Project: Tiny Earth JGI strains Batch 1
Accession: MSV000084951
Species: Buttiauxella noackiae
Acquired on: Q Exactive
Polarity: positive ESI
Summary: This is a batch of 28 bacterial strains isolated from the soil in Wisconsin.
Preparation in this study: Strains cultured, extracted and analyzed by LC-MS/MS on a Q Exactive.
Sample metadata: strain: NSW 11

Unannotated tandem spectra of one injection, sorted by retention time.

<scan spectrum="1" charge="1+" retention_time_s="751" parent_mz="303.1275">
<peak_mz>57.0719 70.0673 72.0830 86.0988 89.0621 95.0880 98.9778 105.0725 109.1038 116.0733 118.0890 120.0836 136.0786 155.1099 173.1210 179.1105 195.1035 205.1223 215.1435 221.1219 229.1594 230.1183 231.1220 244.1342 245.1182 291.1647 292.9955 294.9925</peak_mz>
<y>3132 10000 4202 3867 917 903 1157 1981 1025 3364 878 1832 818 1833 1992 2695 930 1886 1914 896 4751 9570 864 2183 6470 840 835 798</y>
</scan>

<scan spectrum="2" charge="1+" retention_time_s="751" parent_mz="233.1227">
<peak_mz>57.0718 70.0672 72.0829 86.0987 95.0879 98.9778 105.0724 107.0517 109.1037 116.0733 135.0833 149.0992 155.1098 159.0838 173.1209 177.0947 179.1104 195.1420 205.1265 209.1579 217.1268 223.0681 225.0474 226.0471 227.0267 229.1591 230.1180 233.1218</peak_mz>
<y>3530 4758 1973 2211 1289 1292 3013 1864 1608 2180 2573 1748 3066 3018 1835 1624 4336 1694 5947 4199 1572 1940 10000 1489 1387 2424 3945 1895</y>
</scan>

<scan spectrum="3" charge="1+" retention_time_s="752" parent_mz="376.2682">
<peak_mz>57.0719 69.0357 70.0673 72.0830 83.0515 86.0988 89.0622 98.9779 104.0555 105.0725 110.0740 116.0734 118.0891 120.0836 136.0787 183.1533 195.1037 205.1227 215.1437 229.1596 230.1184 231.1221 244.1343 245.1184 246.1220 344.1884 360.1989 376.2668</peak_mz>
<y>1331 555 10000 3550 657 3286 627 487 537 2238 486 1840 509 1422 651 531 447 992 1471 2734 5205 469 1431 5859 617 591 1151 3555</y>
</scan>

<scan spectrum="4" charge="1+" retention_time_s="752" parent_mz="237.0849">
<peak_mz>57.0718 70.0673 72.0829 86.0988 95.0880 105.0725 107.0517 109.1038 116.0733 135.0834 155.1099 159.0839 161.0995 173.1210 179.1105 195.1421 205.1268 209.1579 217.1269 221.1218 223.0682 225.0475 226.0471 227.0268 229.1592 230.1182 233.1218 237.0840</peak_mz>
<y>5024 5625 2316 2566 1420 5977 1757 1763 2260 2727 3518 2064 1427 2119 4749 2251 3479 5537 1814 1395 1951 10000 1385 1334 2473 3345 2151 1644</y>
</scan>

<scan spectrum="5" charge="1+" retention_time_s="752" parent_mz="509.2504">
<peak_mz>57.0719 69.0357 70.0673 71.0706 72.0829 83.0515 84.0467 86.0988 89.0621 101.0735 104.0554 110.0739 116.0734 118.0890 120.0836 136.0787 183.1532 205.1226 215.1436 217.1381 226.1233 229.1594 230.1183 244.1341 245.1183 246.1219 344.1883 360.1987</peak_mz>
<y>603 349 10000 436 3120 544 434 2800 385 544 423 586 967 356 1472 643 619 588 828 392 513 1477 2507 868 3320 354 392 658</y>
</scan>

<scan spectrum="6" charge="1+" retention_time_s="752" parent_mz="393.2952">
<peak_mz>57.0719 69.0357 70.0673 72.0829 83.0515 86.0988 89.0621 105.0725 110.0739 116.0733 118.0890 120.0836 136.0786 183.1532 205.1226 209.1328 215.1435 229.1594 230.1183 244.1341 245.1183 293.1921 302.1923 344.1883 360.1986 376.2666 377.2700 383.2361</peak_mz>
<y>2048 539 10000 3547 722 3328 574 5039 542 1957 569 1663 718 659 1266 678 1511 2969 5151 1499 5103 630 1050 726 1130 9277 2109 648</y>
</scan>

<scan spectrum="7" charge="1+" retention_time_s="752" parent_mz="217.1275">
<peak_mz>57.0354 57.0718 70.0672 72.0828 86.0986 91.0565 95.0879 98.9777 105.0723 106.0757 107.0516 109.0672 109.1036 116.0732 133.0675 134.0708 135.0832 137.0988 151.0784 155.1097 159.0836 161.0993 173.1207 179.1102 195.1418 205.1264 209.1576 217.1265</peak_mz>
<y>1204 2830 2991 1235 1405 1127 1031 1454 10000 1177 1237 2395 1508 1421 8345 1451 2002 1117 2341 2764 1005 2722 944 5439 1656 2166 4126 1819</y>
</scan>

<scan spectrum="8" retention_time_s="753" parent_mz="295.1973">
<peak_mz>57.0719 69.0357 69.0470 69.0721 70.0673 72.0830 74.0987 81.0722 83.0515 86.0989 95.0881 98.9779 105.0726 106.0759 109.1039 116.0734 120.0836 121.0677 155.1100 173.1211 179.1106 195.1423 205.1226 215.1436 229.1594 230.1183 244.1342 245.1182</peak_mz>
<y>4895 886 648 696 6963 2981 665 621 690 2622 729 1026 10000 809 1122 1919 920 922 1151 891 1338 1111 790 768 1770 2203 770 2467</y>
</scan>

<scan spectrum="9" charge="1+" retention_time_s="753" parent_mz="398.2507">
<peak_mz>57.0718 69.0356 70.0672 72.0829 83.0514 86.0987 105.0724 106.0757 116.0732 120.0835 205.1224 209.1327 215.1433 229.1592 230.1181 244.1340 245.1181 292.2075 293.1917 302.1920 344.1880 360.1984 376.2661 377.2695 398.2486</peak_mz>
<y>1995 338 4558 1493 381 1469 3804 334 825 754 554 845 643 1348 1594 690 2216 597 764 1329 339 533 10000 2312 1001</y>
</scan>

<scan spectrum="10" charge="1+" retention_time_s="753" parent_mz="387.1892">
<peak_mz>57.0718 69.0356 70.0673 72.0829 74.0986 83.0514 86.0987 105.0724 106.0758 116.0733 120.0835 136.0786 205.1225 209.1328 215.1434 229.1593 230.1182 244.1340 245.1181 292.2076 293.1917 302.1920 344.1880 360.1983 376.2661 377.2695</peak_mz>
<y>1871 395 5146 1653 419 422 1661 5117 438 989 790 331 487 643 733 1321 1506 638 2722 507 659 1119 314 518 10000 2233</y>
</scan>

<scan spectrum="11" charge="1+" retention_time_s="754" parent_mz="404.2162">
<peak_mz>57.0718 69.0356 70.0672 72.0829 74.0986 83.0514 86.0987 105.0724 106.0757 110.0739 116.0733 120.0835 136.0785 205.1225 209.1327 215.1434 229.1592 230.1181 244.1340 245.1181 292.2075 293.1917 302.1920 344.1879 360.1984 376.2660 377.2695 398.2484</peak_mz>
<y>2444 389 5435 1721 368 441 1707 4800 408 335 932 873 347 544 888 619 1318 1335 657 2190 591 720 1259 341 572 10000 2261 1266</y>
</scan>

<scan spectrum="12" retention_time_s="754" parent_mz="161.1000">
<peak_mz>57.0354 57.0718 67.0563 69.0719 70.0672 81.0721 86.0987 91.0565 95.0879 98.9777 105.0723 106.0757 107.0516 109.0673 109.1036 116.0732 116.9885 117.0725 121.0674 133.0675 134.0709 135.0832 137.0988 149.0263 151.0784 155.1097 159.1200 161.0993</peak_mz>
<y>685 1122 771 736 850 583 496 714 720 10000 7466 603 618 1440 1494 550 1469 1331 671 8403 736 1187 835 494 2576 1077 677 3113</y>
</scan>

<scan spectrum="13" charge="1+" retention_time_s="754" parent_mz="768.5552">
<peak_mz>70.0673 71.0706 72.0829 84.0467 86.0987 98.0625 101.0734 110.0739 115.0893 120.0835 126.0578 136.0786 155.0847 169.1371 183.1531 195.1169 215.1434 217.1379 226.1232 229.1593 230.1181 244.1340 245.1183 245.1332 263.1443 360.1985 376.2666 398.2489</peak_mz>
<y>10000 441 1747 641 1895 438 640 646 475 1311 392 363 370 352 670 355 472 470 756 626 726 481 1836 339 339 427 512 403</y>
</scan>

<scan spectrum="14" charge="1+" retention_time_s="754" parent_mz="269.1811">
<peak_mz>57.0719 69.0357 69.0469 69.0721 70.0673 72.0830 74.0987 81.0722 83.0515 86.0988 95.0881 98.9779 105.0725 106.0759 109.1038 116.0734 120.0836 121.0676 155.1100 173.1211 179.1105 195.1422 215.1435 229.1593 230.1183 237.0840 244.1341 245.1181</peak_mz>
<y>2712 634 511 502 3765 1475 565 471 430 1580 549 692 10000 861 733 1331 611 1181 762 492 601 1136 522 1240 912 467 467 2018</y>
</scan>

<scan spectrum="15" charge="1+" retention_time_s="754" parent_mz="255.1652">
<peak_mz>57.0718 67.0563 69.0356 70.0672 72.0829 86.0987 95.0515 95.0879 98.9777 105.0723 106.0757 107.0516 109.1037 116.0732 121.0674 135.0832 155.1097 161.0993 179.1103 195.1419 217.1266 223.0680 225.0472 227.0266 229.1590 230.1179 237.0837 245.1178</peak_mz>
<y>2581 886 688 3232 1377 1404 1154 644 728 10000 883 1260 859 1390 1272 1758 1053 1146 754 1624 2576 998 5425 773 1460 1045 723 2046</y>
</scan>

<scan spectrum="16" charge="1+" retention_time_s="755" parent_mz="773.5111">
<peak_mz>70.0673 71.0706 72.0829 84.0467 86.0988 98.0625 101.0735 110.0739 115.0893 120.0835 126.0578 136.0786 155.0848 169.1372 183.1531 195.1170 197.1327 215.1435 217.1380 226.1232 229.1593 230.1182 244.1341 245.1183 263.1443 360.1987 376.2667 398.2489</peak_mz>
<y>10000 439 1719 647 1799 415 576 645 464 1346 416 351 344 372 620 329 314 449 427 717 559 634 437 1692 309 424 613 428</y>
</scan>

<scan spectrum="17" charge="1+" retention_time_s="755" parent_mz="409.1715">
<peak_mz>57.0718 70.0672 72.0829 74.0985 83.0514 86.0987 105.0723 106.0757 116.0732 120.0834 205.1224 209.1326 215.1433 229.1591 230.1180 244.1339 245.1180 275.1808 292.2074 293.1917 302.1919 344.1878 360.1983 376.2660 377.2693 398.2483</peak_mz>
<y>2280 4207 1326 345 418 1335 5391 475 710 592 342 872 498 1058 815 522 1960 323 635 752 1396 316 493 10000 2107 1055</y>
</scan>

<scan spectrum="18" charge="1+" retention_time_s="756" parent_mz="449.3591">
<peak_mz>57.0718 70.0673 72.0829 74.0986 83.0514 86.0987 89.0621 101.0734 105.0724 106.0758 110.0739 116.0733 120.0835 136.0786 183.1531 200.1435 205.1225 215.1434 229.1593 230.1182 244.1341 245.1181 246.1217 344.1880 360.1986 376.2664 377.2698 398.2487</peak_mz>
<y>1376 10000 2954 598 806 3020 507 470 4297 482 681 1409 1472 558 602 499 823 1213 2207 1771 1281 4805 483 825 1003 4646 1160 2227</y>
</scan>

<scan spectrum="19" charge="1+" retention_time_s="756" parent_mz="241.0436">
<peak_mz>57.0717 67.0562 70.0671 72.0828 86.0986 95.0514 95.0878 98.9777 105.0722 107.0515 116.0731 121.0673 135.0831 147.0834 161.0992 189.0947 189.1311 195.1418 209.1576 217.1264 218.1298 223.0678 225.0471 226.0468 227.0264 229.1588 230.1178 237.0836</peak_mz>
<y>2288 1516 3723 1628 1852 2380 937 986 10000 1860 1697 1470 2920 875 2361 1613 952 1019 3230 7075 1141 1404 7334 1059 1044 2054 1207 1058</y>
</scan>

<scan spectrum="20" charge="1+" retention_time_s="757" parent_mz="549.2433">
<peak_mz>57.0718 70.0673 71.0706 72.0829 83.0514 84.0467 86.0987 89.0621 101.0734 110.0739 116.0733 120.0835 136.0786 183.1531 200.1436 205.1226 211.1484 215.1434 217.1380 226.1232 227.1073 229.1593 230.1181 244.1340 245.1182 263.1442 344.1881 360.1985</peak_mz>
<y>424 10000 426 2678 419 487 2588 380 517 526 804 1265 498 622 416 389 370 756 408 557 459 1414 1202 892 3433 374 657 867</y>
</scan>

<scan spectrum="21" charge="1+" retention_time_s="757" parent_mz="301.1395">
<peak_mz>57.0719 69.0721 70.0673 72.0830 81.0722 83.0879 86.0988 95.0880 98.9779 98.9867 105.0725 106.0758 109.1038 116.0734 116.9887 118.0890 120.0835 121.0676 200.1436 205.1226 215.1435 229.1594 230.1183 244.1342 245.1182 246.1219 277.1854 301.1381</peak_mz>
<y>3420 1295 9736 4055 801 814 3755 895 2432 1643 10000 820 804 3044 839 770 1516 1082 801 1290 1646 4373 2739 1761 7173 774 915 814</y>
</scan>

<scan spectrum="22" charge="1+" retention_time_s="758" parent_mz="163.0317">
<peak_mz>57.0718 67.0563 69.0720 70.0672 72.0829 81.0721 83.0878 86.0987 91.0566 95.0516 95.0879 98.9778 101.0108 105.0724 107.0516 107.0880 109.1037 111.0466 116.0732 116.9885 117.0725 121.1039 133.0676 135.0833 139.0418 149.0264 153.0941 161.0994</peak_mz>
<y>1852 1076 1323 1299 472 810 649 596 585 1771 1192 10000 535 2000 507 581 1008 496 754 2053 470 488 1014 1725 833 801 516 1361</y>
</scan>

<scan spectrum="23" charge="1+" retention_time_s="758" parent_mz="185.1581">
<peak_mz>57.0718 67.0563 69.0719 70.0672 72.0828 81.0721 83.0877 86.0987 95.0515 95.0879 98.9778 98.9864 105.0723 107.0516 109.1037 116.0732 116.9885 133.0675 135.0832 139.0417 147.0833 153.0941 161.0993 163.0422 171.0839 174.9957 175.1153 179.1102</peak_mz>
<y>3445 2142 1450 2683 1108 1278 1119 1270 4280 1719 10000 3215 3218 1333 1558 1531 2335 1891 3713 1083 1255 1077 3997 1475 887 1327 907 1028</y>
</scan>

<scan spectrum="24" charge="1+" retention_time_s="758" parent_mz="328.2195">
<peak_mz>57.0719 69.0721 70.0673 72.0830 83.0879 86.0988 89.0622 95.0881 98.9780 98.9867 101.0259 105.0725 107.0882 116.0734 116.9887 118.0891 120.0836 121.1040 200.1437 205.1227 215.1437 229.1595 230.1184 244.1343 245.1184 246.1219 301.1382 309.1757</peak_mz>
<y>2651 1009 10000 4241 623 3687 667 661 2426 3594 876 3220 563 2817 938 717 1650 685 860 878 1896 3777 2554 1674 7681 792 579 1818</y>
</scan>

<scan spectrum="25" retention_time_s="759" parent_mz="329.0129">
<peak_mz>57.0719 69.0721 70.0673 72.0830 83.0879 86.0988 89.0622 95.0881 98.9780 98.9867 101.0259 105.0725 116.0734 116.9887 118.0891 120.0836 121.1040 174.9961 200.1438 205.1226 215.1436 229.1595 230.1184 244.1343 245.1183 246.1220 301.1381 309.1758</peak_mz>
<y>2871 1002 10000 4268 624 3708 629 616 2510 5371 1135 1823 2520 921 615 1522 646 660 932 847 1937 3801 2551 1880 7310 776 615 2482</y>
</scan>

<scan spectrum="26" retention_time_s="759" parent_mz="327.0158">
<peak_mz>57.0719 69.0721 70.0673 72.0830 83.0879 86.0988 89.0622 95.0881 98.9780 98.9867 101.0259 105.0725 107.0882 116.0734 116.9887 118.0891 120.0836 121.1040 174.9960 200.1438 205.1226 215.1436 229.1595 230.1184 244.1343 245.1183 246.1219 309.1757</peak_mz>
<y>3115 1046 10000 4277 634 3684 625 702 2493 6694 1302 1716 632 2727 820 712 1560 687 709 864 890 1935 3882 2620 1979 7534 767 2795</y>
</scan>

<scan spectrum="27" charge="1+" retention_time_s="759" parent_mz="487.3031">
<peak_mz>69.0357 70.0673 71.0706 72.0830 84.0467 86.0988 89.0621 101.0735 110.0740 116.0734 120.0836 136.0787 183.1532 200.1437 205.1226 211.1486 215.1436 217.1381 226.1234 227.1074 229.1594 230.1183 244.1342 245.1183 246.1220 263.1443 344.1884 360.1988</peak_mz>
<y>464 10000 433 3149 425 2986 395 471 623 1163 1351 517 610 657 482 388 1005 363 474 554 1898 1494 1118 4290 443 446 1097 1561</y>
</scan>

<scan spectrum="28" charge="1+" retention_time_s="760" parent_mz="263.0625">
<peak_mz>57.0718 69.0720 70.0673 72.0829 81.0721 86.0987 95.0880 98.9780 98.9866 105.0724 109.1038 116.0733 120.0835 153.0943 174.9959 176.9930 181.0533 195.1421 199.0643 215.1434 223.0683 225.0475 226.0472 229.1593 230.1182 237.0841 244.1341 245.1181</peak_mz>
<y>3647 874 4517 2056 751 1860 941 1260 10000 959 805 1923 856 912 2332 714 760 1351 1144 1100 748 3711 960 2698 1747 977 1202 4055</y>
</scan>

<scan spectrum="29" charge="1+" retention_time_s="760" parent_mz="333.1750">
<peak_mz>57.0719 69.0721 70.0673 72.0830 86.0988 89.0621 95.0880 98.9780 98.9867 101.0259 105.0725 116.0734 116.9887 118.0890 120.0836 121.1040 174.9960 200.1437 205.1226 215.1436 227.1075 228.1391 229.1595 230.1183 244.1342 245.1183 246.1219 309.1757</peak_mz>
<y>2883 960 10000 4346 3728 640 667 2191 7031 1388 1134 2820 815 729 1564 662 844 1216 995 2142 692 693 4155 2881 2329 7388 787 3354</y>
</scan>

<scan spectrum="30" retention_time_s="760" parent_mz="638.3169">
<peak_mz>69.0357 70.0673 71.0706 72.0829 84.0467 86.0987 98.0625 101.0735 110.0739 115.0893 116.0733 120.0835 136.0786 169.1372 183.1532 197.1327 200.1436 215.1435 217.1380 226.1232 227.1073 229.1593 230.1182 244.1341 245.1182 263.1443 344.1881 360.1984</peak_mz>
<y>411 10000 434 2400 555 2430 311 557 556 340 526 1244 399 338 600 311 389 518 365 494 471 817 751 706 2255 350 723 681</y>
</scan>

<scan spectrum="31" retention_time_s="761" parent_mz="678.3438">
<peak_mz>69.0357 70.0673 71.0706 72.0829 84.0467 86.0988 98.0626 101.0735 110.0739 116.0733 120.0836 136.0786 183.1532 200.1436 215.1435 217.1381 226.1233 227.1074 229.1594 230.1182 244.1341 245.1183 263.1443 344.1878 360.1981</peak_mz>
<y>337 10000 449 2263 573 2184 318 491 454 344 1077 311 464 302 347 305 406 392 584 517 466 1414 342 432 544</y>
</scan>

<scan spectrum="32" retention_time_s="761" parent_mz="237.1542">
<peak_mz>57.0718 67.0563 69.0720 70.0672 72.0829 86.0987 95.0516 95.0879 98.9866 107.0517 116.0732 135.0833 147.0836 159.0838 161.0994 174.9958 189.0949 189.1313 198.0828 199.0642 205.1268 217.1266 218.1300 219.1424 223.0681 225.0473 229.1591 230.1180</peak_mz>
<y>4141 2617 930 3943 1866 1600 3572 1075 10000 1322 1705 1410 1118 1300 3647 2426 1431 1534 1059 1158 919 7153 1172 976 912 4319 1820 997</y>
</scan>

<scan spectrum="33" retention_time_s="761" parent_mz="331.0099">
<peak_mz>57.0719 69.0721 70.0674 72.0830 86.0989 89.0622 95.0881 98.9781 98.9868 101.0259 105.0726 116.0735 116.9888 118.0891 120.0837 121.1041 174.9961 200.1438 205.1227 215.1437 227.1075 228.1392 229.1595 230.1184 244.1344 245.1184 246.1221 309.1758</peak_mz>
<y>2871 820 10000 4397 3840 692 661 1976 8145 1188 838 2966 711 710 1450 626 838 1049 793 1655 667 623 3635 2433 2130 6357 616 2588</y>
</scan>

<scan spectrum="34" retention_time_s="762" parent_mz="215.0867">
<peak_mz>57.0718 67.0563 69.0720 70.0672 72.0829 81.0721 83.0878 86.0987 95.0515 95.0879 98.9779 98.9865 105.0724 107.0517 109.1037 116.0732 133.0676 135.0833 147.0835 149.0992 159.0837 161.0994 174.9958 189.0949 189.1312 198.0828 199.0641 205.1266</peak_mz>
<y>5098 2729 1171 4189 2090 1345 1078 1899 4622 1608 2947 10000 1731 1265 1384 2086 1074 1671 1410 1343 2488 4429 2947 1929 2404 1461 1096 2428</y>
</scan>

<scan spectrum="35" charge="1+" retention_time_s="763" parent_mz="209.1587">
<peak_mz>57.0718 67.0563 69.0720 70.0672 72.0829 81.0721 86.0987 95.0515 95.0879 98.9778 98.9865 105.0723 107.0880 109.1037 116.0732 133.0676 135.0833 143.0885 147.0835 149.0992 159.0837 161.0993 174.9958 177.0947 189.0948 189.1312 198.0828 205.1266</peak_mz>
<y>6729 3176 1648 5059 2734 1829 2267 5117 2236 4307 10000 1655 1582 1641 2651 1775 2112 2279 1870 1868 3286 5542 3567 1611 2219 3096 2460 3167</y>
</scan>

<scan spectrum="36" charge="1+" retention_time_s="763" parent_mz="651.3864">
<peak_mz>70.0673 71.0706 72.0829 84.0467 86.0987 98.0625 101.0735 110.0739 115.0893 116.0733 120.0835 136.0786 169.1371 183.1531 197.1327 199.1120 200.1436 215.1434 217.1380 226.1232 227.1073 229.1593 230.1181 244.1341 245.1183 263.1443 344.1880 360.1985</peak_mz>
<y>10000 450 2384 570 2279 302 531 512 332 464 1132 367 378 544 329 367 367 486 355 512 664 772 688 634 1708 416 1007 789</y>
</scan>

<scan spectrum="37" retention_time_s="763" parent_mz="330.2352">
<peak_mz>57.0719 69.0721 70.0674 72.0830 86.0989 89.0622 95.0881 98.9780 98.9868 105.0726 110.0741 116.0734 118.0891 120.0837 136.0788 174.9961 183.1533 200.1438 205.1227 215.1437 227.1076 228.1392 229.1596 230.1185 244.1344 245.1184 246.1221 309.1758</peak_mz>
<y>2097 558 10000 4646 3699 630 567 1034 5176 682 516 2795 723 1367 522 602 511 1234 771 1654 831 735 4028 2622 1967 6953 737 765</y>
</scan>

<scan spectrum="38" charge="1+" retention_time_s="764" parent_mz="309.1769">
<peak_mz>57.0719 69.0721 70.0674 72.0830 81.0722 86.0989 89.0622 95.0881 97.0674 98.9780 98.9868 105.0726 116.0735 118.0891 120.0837 174.9961 200.1438 205.1227 215.1437 227.1077 228.1392 229.1596 230.1185 244.1344 245.1185 246.1221 265.1854 309.1758</peak_mz>
<y>3071 746 10000 4873 729 3958 689 856 625 961 6387 754 3206 803 1483 1003 1127 839 1647 845 863 4692 3020 2029 7915 774 988 678</y>
</scan>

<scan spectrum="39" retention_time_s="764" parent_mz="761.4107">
<peak_mz>70.0673 71.0706 72.0829 84.0467 86.0987 98.0625 101.0734 110.0739 115.0892 120.0835 126.0577 169.1371 183.1531 197.1326 199.1119 200.1435 215.1434 217.1380 226.1232 227.1073 229.1592 230.1180 244.1340 245.1182 245.1331 263.1442 344.1881 360.1985</peak_mz>
<y>10000 454 1732 641 1897 462 549 464 375 1171 399 429 569 406 455 374 404 470 688 698 514 569 459 1760 361 486 902 667</y>
</scan>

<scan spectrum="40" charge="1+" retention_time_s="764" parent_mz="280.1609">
<peak_mz>57.0719 69.0721 70.0674 72.0830 81.0723 83.0879 86.0989 95.0881 97.0674 98.9868 105.0726 107.0882 109.1039 116.0735 118.0891 120.0837 143.0888 174.9961 199.1010 200.1439 205.1226 215.1437 228.1391 229.1596 230.1185 244.1344 245.1185 265.1854</peak_mz>
<y>4399 1047 10000 5186 1204 888 4067 1377 916 9116 909 787 989 3611 884 1417 1149 1635 812 1288 836 1650 818 4746 2715 1812 7998 980</y>
</scan>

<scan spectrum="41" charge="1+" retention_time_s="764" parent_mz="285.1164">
<peak_mz>57.0719 69.0721 70.0674 72.0830 81.0722 83.0879 86.0989 95.0881 98.9868 105.0725 109.1039 116.0734 118.0891 120.0837 143.0888 174.9961 199.1011 200.1438 205.1226 215.1436 227.1076 228.1392 229.1596 230.1185 244.1344 245.1184 246.1221 265.1853</peak_mz>
<y>4087 939 10000 5244 1042 839 4028 1320 9565 935 945 3718 991 1520 1299 1711 916 1542 1038 1931 934 1125 5571 3352 2323 9375 955 1359</y>
</scan>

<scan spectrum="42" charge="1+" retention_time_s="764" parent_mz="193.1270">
<peak_mz>57.0718 67.0563 69.0720 70.0672 72.0829 81.0721 83.0878 86.0987 95.0516 95.0880 98.9778 98.9865 105.0724 107.0881 109.1037 116.0733 116.9886 121.1039 133.0676 135.0833 143.0885 149.1356 159.0837 161.0994 163.0787 174.9958 179.1103 181.1260</peak_mz>
<y>5508 1471 1377 3704 1696 1785 1259 1528 1862 2036 10000 6035 1345 1583 1754 2076 2974 1483 1236 1428 6455 1519 1536 1982 1566 2356 1198 1766</y>
</scan>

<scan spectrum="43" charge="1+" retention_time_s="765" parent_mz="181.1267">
<peak_mz>57.0718 67.0562 69.0719 70.0672 72.0828 81.0720 83.0877 86.0986 95.0515 95.0879 98.9778 98.9864 107.0880 109.1036 111.0829 116.0731 116.9885 121.1038 135.0832 143.0884 149.0263 149.1355 153.0576 161.0992 163.0785 174.9957 179.1102 181.1258</peak_mz>
<y>3826 942 1157 2300 1115 1472 923 958 876 1694 10000 3223 1288 1366 925 1478 2512 999 1061 6377 1124 1354 938 1224 1837 1447 981 2260</y>
</scan>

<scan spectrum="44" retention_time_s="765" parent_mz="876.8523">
<peak_mz>70.0672 71.0705 72.0829 84.0466 86.0987 98.0625 101.0734 115.0892 120.0835 126.0577 169.1371 183.1530 195.1169 197.1325 199.1118 215.1434 217.1379 226.1231 227.1072 229.1592 230.1180 244.1340 245.1181 245.1330 263.1442 340.1680 344.1881 360.1985</peak_mz>
<y>10000 441 1086 665 1715 510 535 484 1255 571 548 637 432 550 658 422 617 956 934 431 508 414 1783 516 531 504 1063 620</y>
</scan>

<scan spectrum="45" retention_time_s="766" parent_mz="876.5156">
<peak_mz>70.0672 71.0705 72.0829 84.0467 86.0987 98.0625 101.0734 115.0892 120.0835 126.0577 169.1371 183.1530 195.1169 197.1326 199.1119 215.1434 217.1380 226.1232 227.1072 229.1592 230.1180 244.1340 245.1181 245.1330 263.1442 340.1680 344.1881 360.1985</peak_mz>
<y>10000 445 1061 707 1716 523 549 500 1296 565 538 594 423 524 630 373 577 924 877 362 453 360 1663 470 416 475 1013 509</y>
</scan>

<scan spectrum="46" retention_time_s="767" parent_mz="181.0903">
<peak_mz>57.0718 67.0563 69.0719 70.0672 72.0829 81.0721 86.0987 95.0879 98.9778 98.9864 107.0880 109.1037 111.0829 116.0732 116.9885 135.0832 135.1196 139.0418 143.0885 149.0264 153.0577 161.0993 163.0786 169.0893 171.1414 174.9957 179.1103 181.0896</peak_mz>
<y>4512 982 1288 2267 1145 1722 1020 1989 10000 2522 1236 1305 1111 1372 1687 1244 989 1355 3447 1274 1835 1123 3518 1194 1220 1105 1032 1063</y>
</scan>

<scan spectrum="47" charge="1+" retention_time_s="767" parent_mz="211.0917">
<peak_mz>57.0717 69.0719 70.0671 72.0828 81.0720 83.0877 86.0986 95.0878 98.9777 98.9865 107.0879 109.1036 111.0829 116.0731 121.1037 135.0832 135.1195 139.0417 143.0884 153.0576 163.0785 174.9957 181.1258 193.1261 198.0826 199.1004 207.1419 211.0907</peak_mz>
<y>10000 2181 6392 3342 3088 1926 2771 3621 3984 6709 2157 2155 2169 3374 2070 2649 2045 2206 3860 2485 7026 2122 4585 1957 4050 2161 4600 2499</y>
</scan>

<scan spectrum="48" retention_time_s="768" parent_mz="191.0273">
<peak_mz>57.0718 67.0563 69.0720 70.0672 72.0829 81.0721 83.0878 86.0987 95.0879 98.9778 98.9865 107.0881 109.1037 111.0830 116.0732 116.9885 121.1039 135.0833 135.1196 139.0418 143.0885 153.0577 163.0786 169.0893 171.1414 174.9958 179.1103 181.1259</peak_mz>
<y>8247 1379 1931 3875 1799 2507 1758 1599 2976 10000 4414 1584 1880 1630 2102 2500 1428 2140 1534 2344 1592 2678 5635 1642 2211 1636 1575 3960</y>
</scan>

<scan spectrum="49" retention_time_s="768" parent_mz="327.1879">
<peak_mz>55.0562 57.0719 70.0674 72.0830 81.0722 86.0988 89.0622 95.0881 98.9780 98.9868 116.0734 118.0891 120.0836 136.0787 159.0840 200.1438 205.1226 207.1062 215.1437 227.1076 228.1392 229.1596 230.1185 244.1344 245.1184 246.1220 291.1649 313.1861</peak_mz>
<y>479 1748 10000 5073 526 3684 553 591 937 3225 2546 690 1184 511 540 895 518 762 1763 1144 601 3699 1945 1667 8950 888 508 516</y>
</scan>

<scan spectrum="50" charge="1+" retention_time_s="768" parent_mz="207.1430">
<peak_mz>57.0717 69.0719 70.0671 72.0828 81.0720 83.0877 86.0986 95.0878 98.9777 98.9864 107.0879 109.1036 116.0731 121.0673 135.0831 135.1195 139.0417 151.0783 153.0576 161.0992 163.0785 171.1413 174.9956 179.1101 181.1257 193.1261 198.0826 207.1419</peak_mz>
<y>10000 2184 5391 2983 3074 2068 2258 3457 4253 5903 1921 2202 2712 1804 2737 1914 2891 2036 3435 1831 8169 2004 2024 2418 4668 1953 3518 5693</y>
</scan>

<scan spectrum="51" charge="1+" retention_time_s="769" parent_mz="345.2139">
<peak_mz>57.0719 70.0674 72.0830 86.0988 89.0622 98.9780 98.9868 101.0735 110.0740 116.0734 118.0891 120.0837 136.0788 183.1533 200.1438 205.1227 207.1062 211.1486 215.1437 227.1076 228.1392 229.1596 230.1184 244.1344 245.1184 246.1220 291.1651 313.1862</peak_mz>
<y>1481 10000 5005 3721 615 1028 2443 527 550 2544 708 1383 538 565 1243 709 836 530 1653 1304 784 4214 2424 1971 9219 971 841 556</y>
</scan>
